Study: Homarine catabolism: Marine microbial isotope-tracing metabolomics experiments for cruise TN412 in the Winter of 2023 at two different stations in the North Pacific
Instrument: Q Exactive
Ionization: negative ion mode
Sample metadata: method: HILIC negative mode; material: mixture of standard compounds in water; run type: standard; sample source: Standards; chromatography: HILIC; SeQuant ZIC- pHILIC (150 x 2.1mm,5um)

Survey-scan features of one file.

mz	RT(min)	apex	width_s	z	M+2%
133.040	1.54	2.4e5	9	-	-
172.051	1.54	7.2e4	57	-	-
252.100	1.54	6.7e4	4	-	-
177.078	1.55	4.6e5	6	-	-
185.083	1.55	2.1e5	10	-	-
110.043	1.55	2.0e5	43	-	-
119.035	1.55	1.1e5	8	-	-
179.093	1.55	8.7e4	26	-	-
176.094	1.55	8.3e4	48	-	-
160.087	1.55	7.4e4	52	-	-
135.970	1.55	6.4e4	60	-	-
101.035	1.55	5.9e4	6	-	-
61.017	1.57	2.8e5	9	-	-
92.026	1.57	5.9e4	8	-	-
171.138	1.58	8.6e4	18	-	-
121.028	1.60	9.0e4	12	-	-
257.116	1.60	6.8e4	7	-	-
149.009	1.61	9.1e4	5	-	-
95.979	1.61	6.0e4	16	-	-
165.040	1.63	4.8e5	8	-	-
114.935	1.63	6.9e4	6	-	-
122.054	1.63	6.6e4	7	-	-
164.057	1.63	6.4e4	9	-	-
123.067	1.64	1.8e5	15	-	-
153.019	1.66	1.1e5	11	-	-
157.123	1.67	3.8e5	9	-	-
91.018	1.69	5.7e5	8	-	-
97.003	1.69	8.3e4	18	-	-
61.001	1.70	3.7e5	17	-	-
172.070	1.70	9.4e4	9	-	-
117.020	1.72	1.3e5	5	-	-
89.042	1.72	8.8e4	10	-	-
93.028	1.72	7.7e4	36	-	-
147.084	1.77	1.4e5	9	-	-
117.019	1.77	7.2e4	6	-	-
61.017	1.80	2.7e5	7	-	-
143.107	1.80	1.7e5	15	-	-
121.028	1.80	8.0e4	8	-	-
61.036	1.81	6.8e4	37	-	-
76.003	1.83	1.2e5	38	-	-
176.057	1.83	1.1e5	17	-	-
215.094	1.83	8.2e4	8	-	-
168.077	1.83	7.8e4	14	-	-
203.057	1.83	7.0e4	8	-	-
186.067	1.83	6.6e4	21	-	-
231.100	1.83	6.2e4	15	-	-
129.045	1.86	7.1e4	44	-	-
138.066	1.87	5.9e5	43	-	-
162.066	1.87	5.4e5	20	-	-
146.071	1.87	5.2e5	42	-	-
173.083	1.87	5.1e5	34	-	-
134.071	1.87	4.5e5	35	-	-
149.046	1.87	4.0e5	42	-	-
89.013	1.87	3.8e5	34	-	-
202.073	1.87	3.0e5	33	-	-
187.062	1.87	3.0e5	30	-	-
165.077	1.87	2.7e5	35	-	-
146.035	1.87	2.6e5	21	-	-
119.024	1.87	2.5e5	31	-	-
184.062	1.87	2.5e5	31	-	-
133.040	1.87	2.4e5	33	-	-
158.046	1.87	2.3e5	13	-	-
164.082	1.87	2.2e5	35	-	-
216.089	1.87	2.2e5	30	-	-
98.035	1.87	2.2e5	31	-	-
123.067	1.87	2.1e5	23	-	-
204.089	1.87	2.0e5	4	-	-
146.054	1.87	1.6e5	26	-	-
201.078	1.87	1.6e5	35	-	-
196.062	1.87	1.5e5	30	-	-
201.089	1.87	1.4e5	21	-	-
164.046	1.87	1.3e5	26	-	-
138.030	1.87	1.3e5	19	-	-
237.089	1.87	1.3e5	12	-	-
191.057	1.87	1.3e5	22	-	-
227.105	1.87	1.1e5	9	-	-
64.018	1.87	1.1e5	37	-	-
149.054	1.87	9.6e4	32	-	-
170.047	1.87	9.6e4	32	-	-
149.071	1.87	7.6e4	7	-	-
175.098	1.87	7.3e4	25	-	-
170.072	1.87	7.3e4	17	-	-
266.116	1.87	7.0e4	11	-	-
192.089	1.87	7.0e4	14	-	-
226.073	1.87	6.1e4	15	-	-
83.032	1.87	5.5e4	24	-	-
161.083	1.89	3.3e5	35	-	-
224.094	1.89	8.0e4	30	-	-
141.066	1.89	7.5e4	18	-	-
63.999	1.89	7.3e4	31	-	-
252.100	1.89	6.2e4	36	-	-
224.906	1.89	5.5e4	8	-	-
227.202	1.90	8.2e4	37	-	-
114.934	1.90	6.3e4	16	-	-
61.001	1.92	4.0e5	60	-	-
297.153	1.92	5.7e4	10	-	-
154.061	1.93	9.3e4	29	-	-
61.003	1.93	6.9e4	16	-	-
108.032	1.93	6.5e4	20	-	-
101.034	1.93	5.8e4	27	-	-
108.019	1.95	3.8e5	27	-	-
84.019	1.95	2.3e5	15	-	-
152.046	1.95	1.7e5	43	-	-
115.029	1.95	1.5e5	17	-	-
121.040	1.96	3.7e5	35	-	-
69.008	1.96	3.5e5	42	-	-
239.105	1.96	1.2e5	24	-	-
180.077	1.96	8.9e4	26	-	-
152.082	1.96	8.0e4	31	-	-
64.005	1.96	7.5e4	12	-	-
115.014	1.96	6.4e4	28	-	-
214.109	1.98	7.8e4	20	-	-
116.034	1.98	6.6e4	5	-	-
120.043	1.98	6.2e4	34	-	-
168.077	1.98	5.6e4	4	-	-
119.048	1.99	9.2e4	26	-	-
148.070	1.99	8.1e4	31	-	-
114.935	1.99	6.7e4	23	-	-
123.030	1.99	6.0e4	41	-	-
143.082	1.99	5.9e4	12	-	-
195.067	1.99	5.8e4	32	-	-
76.987	2.01	6.0e5	7	-	-
67.029	2.01	4.4e5	35	-	-
97.040	2.01	4.0e5	43	-	-
92.032	2.01	1.9e5	41	-	-
122.071	2.01	1.6e5	26	-	-
117.020	2.01	1.4e5	7	-	-
97.003	2.01	1.1e5	19	-	-
83.043	2.01	1.1e5	16	-	-
215.105	2.01	8.5e4	30	-	-
164.057	2.01	8.2e4	14	-	-
149.071	2.01	8.0e4	12	-	-
96.019	2.01	7.8e4	29	-	-
124.059	2.01	7.2e4	39	-	-
182.047	2.01	7.1e4	31	-	-
92.013	2.01	6.6e4	27	-	-
218.068	2.01	6.5e4	23	-	-
126.066	2.01	5.7e4	14	-	-
197.083	2.02	1.0e5	16	-	-
241.084	2.02	9.9e4	26	-	-
269.116	2.02	7.8e4	12	-	-
188.082	2.02	5.9e4	28	-	-
206.046	2.02	5.7e4	33	-	-
200.963	2.04	4.3e5	5	-	-
202.959	2.04	1.9e5	5	-	-
214.081	2.06	1.2e5	6	-	-
132.039	2.06	8.2e4	14	-	-
68.024	2.06	5.8e4	14	-	-
125.054	2.06	5.8e4	11	-	-
205.073	2.07	7.4e4	26	-	-
178.081	2.07	5.7e4	12	-	-
69.016	2.07	5.6e4	19	-	-
517.284	2.09	1.3e5	15	-	-
139.062	2.09	7.1e4	49	-	-
176.082	2.10	1.5e5	31	-	-
131.060	2.10	8.0e4	36	-	-
264.101	2.10	6.4e4	17	-	-
141.066	2.10	6.2e4	11	-	-
94.029	2.12	1.4e5	7	-	-
187.073	2.12	1.2e5	45	-	-
146.046	2.12	9.7e4	15	-	-
87.008	2.12	6.4e4	84	-	-
176.046	2.12	6.4e4	27	-	-
282.111	2.12	6.0e4	10	-	-
108.032	2.12	5.9e4	6	-	-
189.078	2.13	3.9e5	43	-	-
132.029	2.13	5.6e4	10	-	-
188.057	2.15	1.6e5	27	-	-
113.035	2.15	1.4e5	24	-	-
61.027	2.15	8.4e4	58	-	-
132.019	2.15	7.7e4	16	-	-
151.070	2.15	7.2e4	34	-	-
154.087	2.18	6.9e4	24	-	-
536.267	2.19	2.0e5	15	-	-
61.017	2.21	5.9e5	6	-	-
211.912	2.21	5.9e4	16	-	-
115.075	2.22	2.9e5	7	-	-
74.990	2.22	2.0e5	6	-	-
171.011	2.22	9.3e4	6	-	-
239.140	2.22	7.9e4	46	-	-
92.021	2.22	7.4e4	5	-	-
61.017	2.24	2.1e5	16	-	-
93.019	2.24	7.0e4	34	-	-
124.059	2.25	6.4e4	25	-	-
185.046	2.25	5.7e4	9	-	-
241.073	2.27	6.4e4	10	-	-
237.124	2.28	5.4e5	15	1	-
61.002	2.28	1.9e5	6	-	-
101.060	2.31	2.0e5	13	-	-
135.970	2.31	7.0e4	22	-	-
90.970	2.33	9.9e4	34	-	-
116.927	2.34	4.7e5	77	-	-
61.017	2.41	2.9e5	7	-	-
158.934	2.42	6.4e4	27	-	-
78.918	2.42	5.5e4	18	-	-
179.093	2.44	7.7e4	15	-	-
71.013	2.44	5.7e4	30	-	-
165.041	2.44	5.6e4	14	-	-
121.051	2.45	5.8e5	9	-	-
184.062	2.45	1.7e5	22	-	-
